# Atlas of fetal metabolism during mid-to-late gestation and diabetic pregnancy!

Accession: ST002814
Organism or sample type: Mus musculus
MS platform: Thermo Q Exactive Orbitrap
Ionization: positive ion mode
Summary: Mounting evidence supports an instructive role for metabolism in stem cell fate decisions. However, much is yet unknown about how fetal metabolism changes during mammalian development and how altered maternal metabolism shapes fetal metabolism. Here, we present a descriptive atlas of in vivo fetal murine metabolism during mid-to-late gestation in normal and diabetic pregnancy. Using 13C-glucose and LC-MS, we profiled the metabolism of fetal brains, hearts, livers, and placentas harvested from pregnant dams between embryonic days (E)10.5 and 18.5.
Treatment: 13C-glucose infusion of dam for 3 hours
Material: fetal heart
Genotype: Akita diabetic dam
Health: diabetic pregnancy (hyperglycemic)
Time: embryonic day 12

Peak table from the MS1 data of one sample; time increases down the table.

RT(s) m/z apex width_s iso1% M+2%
283 204.201 2.0e5 25 - -
283 118.121 1.6e5 19 - -
283 146.081 1.4e5 35 - -
283 118.077 1.3e5 19 - -
283 204.085 1.2e5 38 - -
283 204.096 1.1e5 22 - -
283 204.147 1.1e5 19 - -
283 133.099 8.4e4 44 - -
283 350.192 5.5e4 19 - -
283 514.312 4.6e4 35 - -
283 163.080 4.2e4 32 - -
283 161.092 3.4e4 41 - -
283 387.086 2.9e4 29 - -
283 166.098 2.7e4 126 - -
283 319.140 2.2e4 25 - -
283 432.180 2.1e4 19 - -
283 278.211 1.9e4 57 - -
286 132.086 2.1e5 32 - -
286 118.054 1.7e5 19 - -
286 132.097 1.6e5 35 - -
286 370.234 1.2e5 41 23 -
286 118.095 1.2e5 16 - -
286 204.043 1.1e5 19 - -
286 204.082 1.1e5 32 - -
286 132.143 1.0e5 35 - -
286 222.108 6.9e4 29 - -
286 241.079 6.7e4 38 - -
286 319.055 6.6e4 32 - -
286 190.082 5.7e4 25 - -
286 204.167 5.4e4 19 - -
286 198.087 5.3e4 32 - -
286 133.134 5.2e4 22 - -
286 132.081 4.8e4 54 - -
286 329.005 3.3e4 174 - -
286 152.071 3.0e4 47 - -
286 124.097 2.7e4 66 - -
286 171.100 2.3e4 44 - -
286 111.044 1.7e4 35 - -
289 219.098 2.6e5 32 25 14
289 118.120 2.4e5 16 - -
289 132.118 1.9e5 13 - -
289 118.078 1.8e5 13 - -
289 204.163 1.5e5 19 - -
289 118.080 1.5e5 19 8 12
289 152.047 7.9e4 237 - -
289 676.209 7.2e4 31 51 -
289 132.061 7.1e4 29 - -
289 107.967 4.8e4 28 - -
289 747.270 4.4e4 38 - -
289 197.981 3.4e4 25 - -
289 216.086 3.2e4 28 - -
289 202.119 3.2e4 26 - -
289 178.107 2.5e4 28 - -
292 150.077 6.9e4 22 - -
292 150.037 6.4e4 13 - -
292 262.129 4.6e4 38 - -
292 248.191 4.4e4 22 - -
292 400.183 3.7e4 19 - -
292 174.149 3.6e4 38 - -
292 128.071 3.3e4 41 - -
292 184.064 2.3e4 19 - -
292 171.109 2.3e4 35 - -
292 334.093 2.2e4 32 - -
292 165.087 2.2e4 25 - -
292 198.124 2.1e4 82 - -
292 207.124 2.1e4 63 - -
292 226.107 1.9e4 69 - -
292 434.039 1.9e4 57 - -
292 104.059 1.3e4 22 - -
295 119.084 2.3e5 32 8 -
295 118.105 1.9e5 28 12 -
295 280.139 1.5e5 35 - -
295 235.165 6.1e4 19 - -
295 312.111 5.8e4 38 - -
295 286.097 4.9e4 16 - -
295 265.085 4.8e4 38 - -
295 150.107 3.9e4 13 - -
295 244.118 2.8e4 161 - -
295 141.066 2.8e4 25 - -
295 282.146 2.7e4 28 - -
295 233.113 2.5e4 38 - -
295 249.147 2.1e4 22 - -
295 113.054 1.9e4 22 - -
295 198.113 1.4e4 16 - -
299 361.146 2.4e5 31 14 -
299 269.088 1.9e5 35 - -
299 132.086 1.2e5 16 - -
299 118.093 1.2e5 35 - -
299 150.052 1.1e5 16 - -
299 150.065 9.0e4 28 - -
299 132.122 8.0e4 41 - -
299 445.165 7.8e4 79 - -
299 209.069 6.2e4 79 - -
299 118.189 5.9e4 22 - -
299 286.159 5.6e4 31 - -
299 150.063 4.8e4 28 - -
299 151.055 4.6e4 22 - -
299 118.066 4.1e4 41 - -
299 414.130 4.0e4 28 - -
299 127.073 3.9e4 28 - -
299 150.083 3.8e4 22 - -
299 307.044 3.4e4 19 - -
299 172.040 3.3e4 16 - -
299 248.194 3.2e4 19 - -
299 283.149 2.6e4 32 - -
299 220.154 2.1e4 38 - -
299 176.139 2.0e4 22 - -
302 118.052 2.6e5 28 7 -
302 104.053 1.8e5 25 - -
302 392.148 1.5e5 35 18 -
302 187.108 1.0e5 32 - -
302 176.128 1.0e5 35 - -
302 116.107 1.0e5 28 - -
302 118.097 1.0e5 41 - -
302 151.058 9.2e4 25 - -
302 291.070 6.7e4 31 - -
302 140.034 6.4e4 47 - -
302 328.205 3.6e4 22 - -
302 184.061 3.0e4 60 - -
302 416.028 3.0e4 38 - -
302 134.112 3.0e4 19 - -
302 388.190 2.7e4 22 - -
302 159.077 2.4e4 35 - -
302 194.022 2.0e4 16 - -
302 228.036 1.9e4 12 - -
302 194.098 1.5e4 13 - -
305 227.079 2.6e5 19 13 -
305 118.068 1.3e5 16 - -
305 243.053 1.1e5 19 - -
305 150.052 8.6e4 16 - -
305 491.253 4.7e4 28 - -
305 218.102 4.0e4 38 - -
305 154.072 3.8e4 25 - -
305 765.227 3.4e4 25 - -
305 249.061 3.2e4 16 - -
305 211.069 3.0e4 19 - -
305 172.060 2.4e4 19 - -
308 141.030 1.4e5 32 - -
308 409.187 1.1e5 19 - -
308 146.060 1.0e5 28 - -
308 144.081 5.4e4 28 - -
308 223.129 4.9e4 32 - -
308 134.101 4.2e4 22 - -
308 473.178 3.2e4 16 - -
308 375.203 3.1e4 16 - -
308 308.160 2.6e4 13 - -
308 205.066 2.4e4 25 - -
308 191.103 1.9e4 31 - -
311 201.087 2.6e5 28 16 11
311 119.016 1.3e5 22 - -
311 162.113 1.1e5 38 - -
311 136.043 1.0e5 22 - -
311 106.050 4.6e4 22 - -
311 159.092 3.5e4 41 - -
311 319.115 3.2e4 28 - -
311 146.165 2.6e4 22 - -
311 251.124 2.5e4 16 - -
311 363.142 2.1e4 22 - -
311 236.113 2.1e4 32 - -
314 114.055 2.7e5 28 - -
314 416.185 2.2e5 25 19 -
314 456.104 3.9e4 13 - -
314 186.076 3.8e4 44 - -
314 227.064 3.1e4 19 - -
314 199.064 2.5e4 25 - -
314 248.113 2.4e4 85 - -
314 104.083 1.4e4 50 - -
317 212.128 1.5e5 16 - -
317 205.082 1.1e5 29 - -
317 245.016 8.4e4 47 - -
317 455.181 8.2e4 31 - -
317 217.118 7.3e4 35 - -
317 212.178 6.8e4 13 - -
317 327.008 6.4e4 54 - -
317 167.092 5.6e4 28 - -
317 217.068 3.1e4 28 - -
317 237.087 2.2e4 35 - -
317 376.342 2.0e4 59 - -
321 212.058 7.5e4 28 - -
321 200.977 7.4e4 28 - -
321 301.011 6.9e4 37 - -
321 838.203 6.8e4 34 36 -
321 120.066 5.9e4 117 - -
321 450.096 5.0e4 31 - -
321 512.100 4.5e4 34 - -
321 366.131 4.4e4 13 - -
321 287.015 3.8e4 22 - -
321 538.096 3.7e4 22 - -
321 483.119 3.6e4 13 - -
321 428.081 3.5e4 13 - -
321 466.120 3.1e4 16 - -
321 410.124 2.6e4 16 - -
321 164.067 2.0e4 47 - -
321 316.985 2.0e4 22 - -
324 279.030 2.6e5 28 - -
324 232.095 1.4e5 19 - -
324 160.061 1.3e5 25 - -
324 261.144 1.3e5 25 - -
324 213.123 1.3e5 91 14 -
324 130.159 1.2e5 28 - -
